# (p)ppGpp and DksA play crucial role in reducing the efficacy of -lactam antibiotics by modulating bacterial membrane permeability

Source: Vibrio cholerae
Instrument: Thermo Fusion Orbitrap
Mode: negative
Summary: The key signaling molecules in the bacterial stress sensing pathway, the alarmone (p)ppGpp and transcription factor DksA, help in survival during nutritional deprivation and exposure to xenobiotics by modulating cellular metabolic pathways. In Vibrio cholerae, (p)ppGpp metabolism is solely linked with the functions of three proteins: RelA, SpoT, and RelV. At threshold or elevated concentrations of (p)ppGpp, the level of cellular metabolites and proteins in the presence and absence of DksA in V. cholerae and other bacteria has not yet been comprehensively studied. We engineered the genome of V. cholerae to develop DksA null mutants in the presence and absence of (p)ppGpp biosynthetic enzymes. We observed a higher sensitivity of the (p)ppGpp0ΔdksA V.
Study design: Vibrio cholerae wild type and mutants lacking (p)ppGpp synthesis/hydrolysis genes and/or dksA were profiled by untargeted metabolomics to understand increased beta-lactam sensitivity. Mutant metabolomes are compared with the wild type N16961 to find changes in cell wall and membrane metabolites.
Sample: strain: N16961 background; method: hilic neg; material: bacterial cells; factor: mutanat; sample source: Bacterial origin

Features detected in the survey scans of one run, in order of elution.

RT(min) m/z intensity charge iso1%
21.88 394.7369 6.7e3 - -
21.90 128.9594 3.7e4 - -
21.90 538.5255 9.4e3 - -
21.90 658.4664 6.5e3 - -
21.93 664.4552 5.9e3 - -
21.93 93.0092 5.2e3 - -
21.96 296.9189 6.0e3 - -
21.96 518.5575 4.7e3 - -
21.99 464.5941 1.2e4 - -
21.99 618.4748 6.4e3 - -
21.99 828.2941 4.9e3 - -
22.02 354.8202 8.3e3 - -
22.02 450.6170 6.3e3 - -
22.02 418.7813 5.1e3 - -
22.02 341.7499 4.9e3 - -
22.05 144.9543 5.8e3 - -
22.05 435.2697 5.2e3 - -
22.05 376.6843 5.1e3 - -
22.11 100.9645 4.9e3 - -
22.14 201.8020 8.1e3 - -
22.14 97.0405 4.8e3 - -
22.17 209.8535 5.5e3 - -
22.17 113.0606 5.0e3 - -
22.20 123.0562 5.4e3 - -
22.20 243.0063 4.7e3 - -
22.29 195.8108 5.5e4 - -
22.32 748.3418 5.8e3 - -
22.32 332.7730 5.0e3 - -
22.35 153.8685 7.0e3 - -
22.35 622.4693 6.6e3 - -
22.41 199.8050 3.5e4 - -
22.44 284.8063 6.6e3 - -
22.47 674.4388 5.5e3 - -
22.47 344.9313 4.7e3 - -
22.50 778.2901 6.5e3 - -
22.50 169.8771 6.4e3 - -
22.55 394.6500 6.3e3 - -
22.55 404.9523 4.8e3 - -
22.58 330.7757 5.9e3 - -
22.61 285.2712 4.8e3 - -
22.67 652.5198 5.2e3 - -
22.70 398.7316 4.9e3 - -
22.73 358.7387 4.7e3 - -
22.76 202.9604 5.7e3 - -
22.76 470.6667 4.9e3 - -
